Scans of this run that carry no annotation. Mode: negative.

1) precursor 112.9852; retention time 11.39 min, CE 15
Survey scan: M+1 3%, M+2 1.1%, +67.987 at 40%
LARGE: 53.060,64.051,96.121,99.924,100.988

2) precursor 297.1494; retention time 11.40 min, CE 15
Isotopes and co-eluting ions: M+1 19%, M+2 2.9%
LARGE: 183.011,184.017,297.149

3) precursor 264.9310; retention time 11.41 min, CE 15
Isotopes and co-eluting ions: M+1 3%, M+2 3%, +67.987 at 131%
SMALL: 125.911,141.044,166.201,178.048,187.024,200.009,207.935,233.055,237.945 | LARGE: 92.000,96.959,99.924,134.005,156.058,164.033,165.978,181.045,205.936,221.915

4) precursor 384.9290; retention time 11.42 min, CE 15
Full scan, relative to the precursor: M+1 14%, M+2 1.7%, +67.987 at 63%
LARGE: 99.926,112.986,209.152,233.926,340.201,367.171

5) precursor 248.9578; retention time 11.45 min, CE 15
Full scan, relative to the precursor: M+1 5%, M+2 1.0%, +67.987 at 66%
LARGE: 68.973,83.043,94.934,99.922,107.036,108.884,112.113,112.989,121.002,132.944,150.932,153.032,159.088,167.036,172.885,176.111,179.848,182.991,189.135,207.149,218.980,220.145,228.004

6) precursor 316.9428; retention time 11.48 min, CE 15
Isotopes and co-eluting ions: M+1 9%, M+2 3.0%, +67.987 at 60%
LARGE: 112.988,170.824,181.054,206.040,237.084

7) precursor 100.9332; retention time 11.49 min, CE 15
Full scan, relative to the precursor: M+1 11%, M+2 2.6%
LARGE: 65.493

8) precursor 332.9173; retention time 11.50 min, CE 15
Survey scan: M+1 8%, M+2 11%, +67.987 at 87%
LARGE: 89.025,96.962,112.986,136.001,181.078,276.007,316.979

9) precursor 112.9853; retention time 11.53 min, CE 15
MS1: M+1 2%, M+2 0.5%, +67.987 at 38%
LARGE: 52.032,55.932,62.957,65.049,94.875,99.927

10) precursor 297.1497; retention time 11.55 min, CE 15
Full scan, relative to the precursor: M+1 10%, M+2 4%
SMALL: 55.035,91.055,96.103,117.021,119.050,159.003,169.999,183.091,183.171,186.017,186.064,197.026,201.152,229.110,261.288,266.755,281.153 | LARGE: 183.011,184.016,297.149

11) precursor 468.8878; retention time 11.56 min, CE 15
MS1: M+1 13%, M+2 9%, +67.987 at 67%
SMALL: 102.954,128.037,130.999,178.052,180.972,248.956,249.960,306.975,319.185,343.117,345.127,385.234 | LARGE: 112.986,242.045

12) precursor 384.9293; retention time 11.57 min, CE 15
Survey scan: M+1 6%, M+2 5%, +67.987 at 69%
SMALL: 257.060,342.129 | LARGE: 112.986,231.080,275.125

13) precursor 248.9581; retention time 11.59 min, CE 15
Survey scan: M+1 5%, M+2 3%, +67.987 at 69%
SMALL: 62.081,100.934,101.901,111.082,119.011,120.108,149.070 | LARGE: 60.926,63.039,65.047,77.040,91.965,95.935,105.038,105.967,108.080,127.854,152.120,167.062,171.857,183.069,203.105,210.103,218.806,234.114,241.104,247.194

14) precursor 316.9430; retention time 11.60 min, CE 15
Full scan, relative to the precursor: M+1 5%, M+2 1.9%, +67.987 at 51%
SMALL: 116.926,144.046,267.084,276.051 | LARGE: 112.986,147.054,160.892,162.048,263.096,301.071

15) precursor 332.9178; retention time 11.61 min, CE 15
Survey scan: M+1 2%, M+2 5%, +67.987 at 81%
SMALL: 100.937,127.041,132.948,209.119,233.969,284.992 | LARGE: 68.995,112.985,225.092,265.104

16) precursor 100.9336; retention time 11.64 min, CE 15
LARGE: 56.742

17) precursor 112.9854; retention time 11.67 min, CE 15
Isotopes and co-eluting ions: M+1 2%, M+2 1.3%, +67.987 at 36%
LARGE: 53.900,61.888,80.033,82.936,99.929

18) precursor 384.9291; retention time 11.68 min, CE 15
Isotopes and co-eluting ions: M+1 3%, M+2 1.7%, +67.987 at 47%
SMALL: 115.084,153.019 | LARGE: 76.004,101.922,112.987,117.021,160.062,172.946,211.018,230.031,271.062,342.192,344.132

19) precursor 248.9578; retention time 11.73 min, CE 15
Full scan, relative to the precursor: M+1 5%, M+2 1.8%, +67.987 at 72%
SMALL: 178.049 | LARGE: 78.112,89.893,91.018,93.923,112.985,120.044,144.072,144.963,162.142,164.011,168.854,175.828,187.828,204.899,221.094,223.040,237.907,241.223,244.258

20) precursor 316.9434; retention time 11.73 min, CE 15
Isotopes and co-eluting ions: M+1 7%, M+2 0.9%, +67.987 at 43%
LARGE: 112.986,167.032,174.079,174.146,183.945,198.877,207.178,233.060,253.217,268.101,274.071

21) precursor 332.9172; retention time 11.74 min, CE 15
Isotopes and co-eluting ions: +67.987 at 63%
LARGE: 86.902,100.936,113.058,138.912,146.036,183.010,214.014,232.043,265.042,286.115,291.197,312.984,315.953

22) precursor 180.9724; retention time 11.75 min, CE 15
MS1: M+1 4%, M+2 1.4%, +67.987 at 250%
LARGE: 99.927,121.029

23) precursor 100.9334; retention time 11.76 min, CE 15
LARGE: 99.922,99.928,99.934,101.093

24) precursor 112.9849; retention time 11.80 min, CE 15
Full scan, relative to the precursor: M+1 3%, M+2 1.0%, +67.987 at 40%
SMALL: 75.973 | LARGE: 66.909,92.876,99.922,102.985,104.971,105.869

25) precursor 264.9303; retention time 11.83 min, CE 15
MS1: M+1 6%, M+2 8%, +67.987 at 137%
SMALL: 145.059,181.088,205.935,217.119,221.112 | LARGE: 96.960,99.924,134.006,165.978,166.954,194.957,222.974,234.157

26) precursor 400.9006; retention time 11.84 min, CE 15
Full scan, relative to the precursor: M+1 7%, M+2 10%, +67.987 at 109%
LARGE: 112.984,113.106,138.907,265.146,272.097,300.045,347.149

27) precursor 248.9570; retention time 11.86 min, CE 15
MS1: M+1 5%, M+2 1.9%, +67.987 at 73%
LARGE: 61.958,62.916,67.034,97.136,106.987,143.112,144.939,145.064,158.178,159.874,165.863,166.890,168.854,179.040,196.004,207.164,211.896,230.109

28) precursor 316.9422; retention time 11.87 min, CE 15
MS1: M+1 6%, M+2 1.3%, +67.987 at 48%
SMALL: 165.013 | LARGE: 55.989,89.023,112.985,113.087,117.056,121.052,252.993,258.012

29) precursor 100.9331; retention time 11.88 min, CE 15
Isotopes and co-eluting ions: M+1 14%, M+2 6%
LARGE: 70.674

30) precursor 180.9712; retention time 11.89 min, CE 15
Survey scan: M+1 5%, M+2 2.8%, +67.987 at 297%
LARGE: 122.069,151.993,165.903

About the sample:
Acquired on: Waters SYNAPT G2-S
